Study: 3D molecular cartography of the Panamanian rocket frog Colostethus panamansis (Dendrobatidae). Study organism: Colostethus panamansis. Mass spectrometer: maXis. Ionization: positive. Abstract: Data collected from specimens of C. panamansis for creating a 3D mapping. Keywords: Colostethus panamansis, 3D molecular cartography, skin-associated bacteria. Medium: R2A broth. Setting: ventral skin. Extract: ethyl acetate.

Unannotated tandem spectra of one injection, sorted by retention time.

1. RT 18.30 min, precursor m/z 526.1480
136.060|5
150.055|3
152.057|100
153.059|10
155.077|4
160.005|3
164.996|6
176.056|6
181.100|3
194.069|8
201.127|4
210.093|3
213.019|4
230.069|12
242.079|4
244.101|4
247.125|3
260.078|5
261.072|3
275.105|6
278.088|14
294.127|3
308.999|3
309.121|3
314.112|20
316.116|3
346.129|4
393.725|4
494.050|3
499.175|3

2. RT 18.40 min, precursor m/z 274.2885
99.045|9
102.091|25
105.067|9
106.086|19
121.076|12
124.077|12
129.074|22
135.967|9
141.067|10
145.030|14
149.064|11
156.082|20
159.076|10
160.087|10
168.084|9
169.065|13
169.083|15
184.077|34
185.076|30
187.116|9
194.064|9
202.084|20
206.122|11
210.023|9
211.175|9
230.243|50
232.174|11
256.260|100
257.264|47
258.977|11

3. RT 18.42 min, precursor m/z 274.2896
95.083|12
96.992|17
106.085|54
141.027|12
151.117|18
152.048|12
156.079|37
159.092|14
165.091|11
168.077|13
169.061|11
172.008|11
173.080|14
184.075|50
185.073|20
193.917|17
201.924|11
203.093|16
212.237|17
213.188|14
219.058|12
228.241|17
229.098|13
230.250|31
232.137|11
255.253|16
256.262|100
267.870|12

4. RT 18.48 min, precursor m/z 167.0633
98.060|13
122.028|17
122.094|17
124.103|12
125.096|12
133.018|26
134.011|28
135.021|20
138.087|11
140.031|12
149.921|14
151.023|100
151.094|15
152.101|13
153.026|23

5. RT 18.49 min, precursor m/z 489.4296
102.050|5
117.064|5
130.074|5
148.060|4
151.148|4
153.110|4
155.110|4
159.047|4
167.078|4
175.071|4
184.097|4
186.042|4
190.080|5
191.036|4
201.042|4
221.137|5
222.087|4
226.064|5
229.140|4
245.083|4
271.102|5
274.067|4
276.121|4
281.125|5
283.215|4
293.174|4
303.989|4
321.081|4
366.983|4
377.207|5
401.201|4
427.144|4
444.350|100
445.354|39
446.348|14
468.824|4

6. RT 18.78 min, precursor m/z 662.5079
109.047|10
109.101|19
121.109|6
125.025|7
135.077|8
135.112|7
147.116|7
152.057|9
197.088|7
211.207|16
213.115|9
219.218|11
223.133|8
237.224|11
238.226|7
254.246|15
255.250|8
262.142|7
267.160|7
297.114|7
301.121|7
311.261|14
319.243|7
337.238|10
382.039|8
388.203|7
405.065|6
407.195|6
416.140|6
428.189|7
434.257|6
485.198|6
521.452|100
522.457|54
545.143|6
632.341|7

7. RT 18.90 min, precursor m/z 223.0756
109.079|32
114.946|40
123.081|53
137.096|41
155.976|90
163.077|41
163.108|49
169.044|55
177.958|39
191.002|49
205.084|33
205.121|36
207.039|95
208.032|73
209.012|100
210.010|30

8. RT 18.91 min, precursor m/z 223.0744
105.071|27
120.094|29
132.077|31
132.965|30
136.087|28
148.076|24
152.139|25
165.021|34
169.038|65
178.095|30
181.097|24
191.004|25
192.009|27
192.993|27
195.083|33
207.034|71
209.015|100
209.062|25
210.115|39
210.998|29
211.021|25
212.011|24
213.006|31

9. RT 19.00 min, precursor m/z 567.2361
135.885|16
136.078|18
192.984|18
196.037|24
197.082|15
204.043|16
209.127|18
244.134|18
247.169|15
259.081|16
267.128|15
281.295|17
282.286|55
295.125|16
295.941|29
297.944|27
299.939|20
300.947|20
309.323|17
310.312|69
313.939|22
314.940|20
315.940|25
316.961|17
323.145|19
325.924|18
339.925|25
341.914|25
347.125|18
356.932|30
370.053|17
476.196|24
477.215|100
478.230|21
564.379|23
565.381|22

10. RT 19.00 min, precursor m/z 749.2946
125.067|23
175.133|30
186.032|20
187.073|20
189.053|19
204.105|20
207.060|18
240.014|25
285.121|26
287.121|23
307.151|22
326.165|26
339.087|24
355.144|25
363.322|21
367.274|23
392.285|21
397.194|20
403.056|39
407.325|20
424.115|19
437.234|37
439.113|27
446.972|20
463.277|21
476.146|23
517.431|19
518.192|23
532.326|21
545.183|19
583.318|20
608.220|20
659.281|100
660.280|48
703.272|20
731.214|23

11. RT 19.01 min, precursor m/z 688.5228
121.098|6
123.122|7
131.012|7
149.092|5
153.124|5
154.082|5
164.013|12
174.070|5
219.147|5
221.150|7
233.046|5
237.226|9
264.118|5
280.262|13
282.276|7
301.733|7
309.063|5
321.247|5
342.139|5
353.217|6
357.144|6
373.135|6
374.062|6
403.060|7
419.248|5
435.270|6
439.002|5
484.156|6
488.286|6
544.984|5
547.473|100
548.478|34
549.485|12
550.491|12
685.461|7
686.249|6

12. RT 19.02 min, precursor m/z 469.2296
100.016|70
115.076|55
118.053|46
141.073|60
146.103|54
147.115|59
159.113|60
177.134|70
181.046|53
190.089|67
193.081|48
194.084|52
195.122|58
221.114|55
228.089|61
230.065|50
241.164|54
243.176|53
249.106|47
258.230|52
261.036|59
274.082|55
287.143|100
298.098|51
309.149|50
325.278|70
342.078|67
361.181|53
377.105|74
383.186|51
395.228|48
403.223|47
405.943|53
423.214|70
436.285|71
444.217|57

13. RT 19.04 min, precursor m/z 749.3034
109.025|80
115.075|61
132.105|68
162.125|75
164.030|54
164.087|77
185.152|57
191.118|71
208.052|56
239.108|68
244.124|56
256.023|59
256.993|56
279.099|68
324.151|53
325.685|94
340.181|54
355.133|100
373.144|67
374.221|56
392.253|65
402.045|62
403.054|60
404.055|88
422.107|68
441.195|55
450.802|69
455.294|65
457.072|52
509.095|59
521.450|87
657.265|68
659.246|63
659.281|75
660.280|93
674.066|67

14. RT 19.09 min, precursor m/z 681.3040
115.076|15
116.066|18
120.961|19
151.002|13
174.042|22
175.032|12
203.034|14
229.077|12
259.127|14
267.090|13
275.055|15
277.017|13
281.092|12
286.050|12
287.142|32
293.200|13
311.137|15
321.175|15
351.209|12
358.164|12
365.171|14
381.192|12
403.048|12
404.071|13
409.049|12
449.262|17
547.266|16
589.255|20
590.274|14
591.283|100
592.273|14
613.299|12
635.258|40
636.273|12
679.418|13
679.457|18

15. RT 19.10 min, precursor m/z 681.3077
97.064|25
111.080|28
170.117|18
203.046|19
209.074|18
237.106|28
275.163|25
305.312|18
309.011|18
325.134|19
325.156|18
327.138|18
339.081|19
351.078|28
352.049|18
353.253|21
360.240|18
379.192|19
385.021|17
395.188|18
437.194|26
461.188|20
521.468|37
525.097|17
537.364|23
543.439|24
545.266|46
546.277|27
591.278|100
592.275|73
621.947|17
635.275|41
635.461|25
636.274|36
679.229|20
679.483|36

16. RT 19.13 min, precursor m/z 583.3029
97.065|40
123.115|31
133.066|30
143.082|37
157.059|29
209.073|35
211.094|31
213.960|31
223.202|31
226.105|30
230.981|34
231.109|29
238.966|41
247.170|41
251.122|32
256.066|41
269.105|33
269.133|43
281.000|29
294.927|36
297.217|33
312.315|44
322.135|31
357.154|31
358.145|29
368.094|30
401.233|41
410.267|32
427.659|36
437.325|36
469.261|36
495.163|37
535.223|47
537.265|60
558.007|100
581.181|35

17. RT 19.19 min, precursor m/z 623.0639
125.993|6
245.938|6
248.981|5
269.936|8
274.938|4
287.948|8
289.945|8
290.929|6
292.920|5
329.958|5
331.955|14
351.962|9
353.958|7
393.971|31
395.968|6
413.978|14
415.971|15
455.987|18
457.983|6
475.993|18
477.990|41
478.995|5
540.007|100
541.009|15
558.015|38

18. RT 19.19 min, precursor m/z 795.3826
107.051|66
123.075|62
124.025|58
132.990|66
140.065|66
175.033|55
201.121|51
211.090|66
215.137|100
221.108|55
227.142|72
237.112|82
239.103|61
262.997|63
267.160|53
273.178|60
274.966|68
287.146|79
367.175|58
373.202|74
376.002|55
429.216|54
444.194|66
453.055|55
464.448|58
467.179|52
522.009|51
542.198|75
544.120|55
659.338|75
704.335|62
705.354|95
705.543|66
714.283|56
749.334|90
784.681|54

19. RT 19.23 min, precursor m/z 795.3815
101.057|50
104.012|40
139.113|47
141.053|44
157.085|46
163.113|39
164.926|39
180.052|47
184.068|43
191.064|52
205.123|41
281.164|62
284.014|38
325.054|46
337.040|42
359.197|54
372.253|38
376.013|45
389.166|72
421.252|42
442.179|43
461.005|49
483.168|39
496.173|46
505.319|40
519.287|54
539.344|39
569.310|43
629.034|49
677.267|41
705.360|87
706.334|100
749.349|59
759.576|43
772.375|41
774.269|39

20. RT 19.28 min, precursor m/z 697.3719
134.076|55
135.086|70
174.051|56
181.078|69
217.110|52
234.152|63
253.050|68
263.114|56
277.025|56
289.133|68
295.036|66
305.148|56
321.247|53
325.165|64
326.018|56
337.226|57
339.136|82
346.972|54
361.064|60
365.122|58
371.237|89
372.159|53
377.268|100
388.116|60
395.025|61
403.060|70
459.723|72
493.327|50
566.218|55
584.286|57
629.505|49
651.338|61
651.370|60
668.119|51
695.252|78
695.534|68

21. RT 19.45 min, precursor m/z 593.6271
117.069|5
120.093|5
152.028|4
167.063|4
198.089|4
215.067|6
225.067|4
239.128|6
263.057|8
275.213|5
277.138|5
300.311|5
309.324|23
310.310|100
311.312|34
312.310|4
321.238|11
327.339|31
328.344|5
333.267|5
339.174|4
348.115|4
365.084|4
365.265|5
389.379|5
399.343|5
408.263|5
442.204|4
463.247|5
501.068|5
535.156|4
547.275|9
591.273|11
591.317|8
591.498|4
591.533|6

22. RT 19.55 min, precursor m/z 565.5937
121.058|6
123.041|8
135.120|6
175.086|6
184.108|6
193.197|6
197.075|7
235.130|6
237.103|7
245.098|6
277.142|8
281.289|7
281.934|6
282.279|81
283.052|7
283.279|26
284.292|10
285.295|6
297.937|11
299.307|15
300.305|12
301.069|6
309.327|22
310.311|100
311.316|32
315.935|7
327.336|18
340.926|6
341.922|11
381.238|8
400.260|8
416.219|8
460.243|7
512.192|10
563.322|10
563.373|8

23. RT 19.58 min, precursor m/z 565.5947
123.082|9
145.052|6
146.088|9
151.035|6
165.058|6
167.990|7
173.054|6
215.105|8
243.155|6
253.103|7
268.225|6
269.979|7
281.293|20
282.278|100
283.285|27
284.288|9
295.939|6
296.161|6
297.944|9
299.299|15
309.324|9
310.310|95
311.320|14
313.932|10
317.964|7
319.225|6
325.914|7
327.341|15
359.206|7
402.978|8
415.250|7
434.301|6
477.233|7
563.336|6
563.365|10
563.588|6

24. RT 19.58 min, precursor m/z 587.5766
115.070|44
137.054|49
147.079|62
164.113|48
165.051|56
165.164|40
172.030|43
179.072|41
188.036|57
198.127|46
206.201|43
241.137|54
259.127|57
290.157|42
291.116|41
291.225|51
293.190|46
301.115|40
309.130|57
320.113|50
331.142|45
331.226|52
337.096|43
341.279|43
367.174|44
369.247|41
416.074|40
450.346|63
458.227|41
550.173|41
558.022|100
559.021|64
568.465|45
585.063|68
585.273|81
585.394|60

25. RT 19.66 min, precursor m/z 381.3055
95.048|7
112.077|9
126.092|8
149.059|14
157.131|9
174.055|9
175.031|8
178.089|7
180.101|14
182.116|14
195.081|7
206.125|13
225.161|24
234.111|44
235.115|18
236.132|26
237.132|15
243.100|10
261.184|8
263.141|21
263.176|7
279.172|28
280.156|8
291.121|8
291.169|73
292.178|17
295.101|7
301.118|26
304.197|11
307.211|7
322.214|16
336.225|100
337.225|10
339.289|8
379.215|7
379.287|9

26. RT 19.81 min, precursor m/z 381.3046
112.078|13
113.080|6
125.083|6
126.090|14
133.066|7
151.035|6
158.138|6
164.107|7
165.080|6
168.101|13
175.034|18
176.033|7
178.086|18
179.065|6
180.103|13
181.085|6
206.116|27
207.120|8
225.161|15
234.112|53
236.126|16
256.238|6
263.175|13
265.150|7
279.168|14
280.176|7
291.171|89
292.183|12
301.125|9
308.201|10
321.299|6
322.215|15
333.137|7
336.230|100
337.236|14
379.278|10

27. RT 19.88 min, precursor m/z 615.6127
133.074|28
152.020|35
157.138|41
172.096|45
175.039|100
209.018|40
226.949|31
239.104|29
247.059|28
251.032|28
277.064|31
279.079|39
281.126|41
311.125|43
323.174|39
329.928|28
331.167|30
345.222|44
350.298|42
356.058|34
381.061|32
403.305|35
429.187|39
446.991|35
453.244|29
461.231|33
467.223|29
483.143|35
484.265|38
532.275|40
548.261|28
560.128|38
560.504|28
574.149|28
613.314|31
613.586|32

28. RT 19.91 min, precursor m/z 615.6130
119.116|20
132.989|28
133.084|26
135.103|18
165.069|24
174.016|15
175.033|100
181.084|24
184.164|20
191.004|20
192.997|15
215.139|16
234.009|19
235.052|17
242.981|20
269.139|20
293.130|16
312.150|17
321.267|18
333.245|31
339.045|21
345.024|17
351.179|19
360.996|17
363.100|16
403.241|19
412.984|18
423.153|19
427.032|16
427.139|19
436.160|16
441.144|16
495.117|18
519.269|16
559.218|16
559.476|17

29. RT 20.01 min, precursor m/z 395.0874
99.065|4
126.092|5
127.130|3
135.041|3
160.001|4
175.035|100
176.032|3
178.127|4
179.100|4
180.110|4
191.009|4
209.008|3
212.072|5
223.078|4
229.052|3
234.118|5
251.162|4
263.140|7
265.191|4
280.155|3
290.115|3
291.169|15
292.187|4
336.224|24
372.115|4
392.258|5

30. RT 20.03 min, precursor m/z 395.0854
95.088|4
97.063|5
109.100|5
116.081|5
125.029|6
131.043|5
161.073|4
175.006|4
175.035|100
175.138|5
176.038|9
176.127|4
194.080|13
217.194|6
226.140|4
236.135|8
251.131|4
253.108|6
254.053|4
270.206|4
273.174|4
277.143|5
279.164|5
282.116|5
291.119|4
291.172|16
292.880|5
302.189|6
306.177|4
308.155|4
314.137|4
319.164|4
336.221|12
349.208|5
357.209|4
393.256|7

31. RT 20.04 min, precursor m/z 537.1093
123.100|5
153.051|4
164.930|4
169.193|4
174.989|4
175.033|100
176.039|15
179.069|4
205.049|4
208.996|3
215.029|4
225.056|4
234.110|4
238.066|5
245.001|4
245.117|4
251.034|5
257.191|3
271.193|4
279.032|4
282.285|21
283.278|5
285.013|7
296.310|4
299.310|4
310.108|4
310.311|6
335.191|5
374.354|4
377.189|5
413.054|4
453.402|4
461.268|4
461.385|4
478.045|4
535.342|4

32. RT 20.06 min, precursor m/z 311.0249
96.111|10
121.064|6
135.043|7
140.952|8
157.103|6
161.111|6
162.139|5
164.119|6
165.171|6
166.119|6
175.034|100
176.035|5
176.066|6
192.101|5
222.049|5
240.147|8
249.150|6
262.158|7
263.139|8
264.056|6
266.131|8
296.145|5
309.326|8

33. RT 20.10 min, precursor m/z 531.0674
123.082|3
175.033|100
176.036|10
193.038|4
200.860|4
258.991|4
311.012|4
327.078|14
395.075|9
529.393|3

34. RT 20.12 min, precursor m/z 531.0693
175.008|4
175.033|100
176.038|15
176.071|3
193.044|6
200.958|4
243.016|4
259.054|3
317.041|4
327.079|14
395.065|4
396.061|4
529.366|7

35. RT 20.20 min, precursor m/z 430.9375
103.118|6
158.014|3
158.964|100
175.033|18
182.128|5
193.037|5
209.018|6
211.110|4
221.161|4
226.950|70
227.960|6
229.112|3
231.004|3
259.102|4
298.164|3
310.202|3
324.219|3
361.074|4
365.078|3
369.237|5
373.016|3
387.193|6
387.261|4
388.183|7
428.218|4
428.317|12
429.277|6
429.309|8

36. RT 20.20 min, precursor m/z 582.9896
158.962|3
175.034|100
176.040|13
176.066|6
226.951|6
311.009|19
312.022|3

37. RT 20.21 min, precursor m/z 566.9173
158.964|73
175.031|14
176.041|4
181.084|4
209.006|3
226.950|100
227.949|5
251.027|4
266.110|4
282.279|22
283.285|11
284.277|3
294.943|4
309.329|7
310.310|31
311.023|5
311.301|4
327.340|4
362.946|4
363.092|3
409.272|6
505.330|4
564.349|4

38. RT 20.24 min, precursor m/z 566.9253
158.963|49
175.031|21
200.959|5
209.017|9
226.951|100
227.959|4
230.999|8
282.281|10
299.303|4
300.303|4
310.312|15
311.306|3

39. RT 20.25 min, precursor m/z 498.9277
101.071|4
123.037|3
135.055|3
148.927|4
158.964|100
161.034|3
175.033|14
176.036|5
186.942|4
222.006|4
226.904|4
226.952|83
236.171|4
280.129|5
293.174|4
315.971|4
323.133|4
341.244|7
342.237|4
344.217|4
362.916|4
400.337|4
431.295|3
433.239|5
451.270|11
496.364|5
497.033|4
497.278|5
497.327|5

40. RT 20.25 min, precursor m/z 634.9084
158.963|40
159.035|4
175.032|12
226.952|100
227.962|5
251.027|4
311.009|6
362.923|8
633.403|3
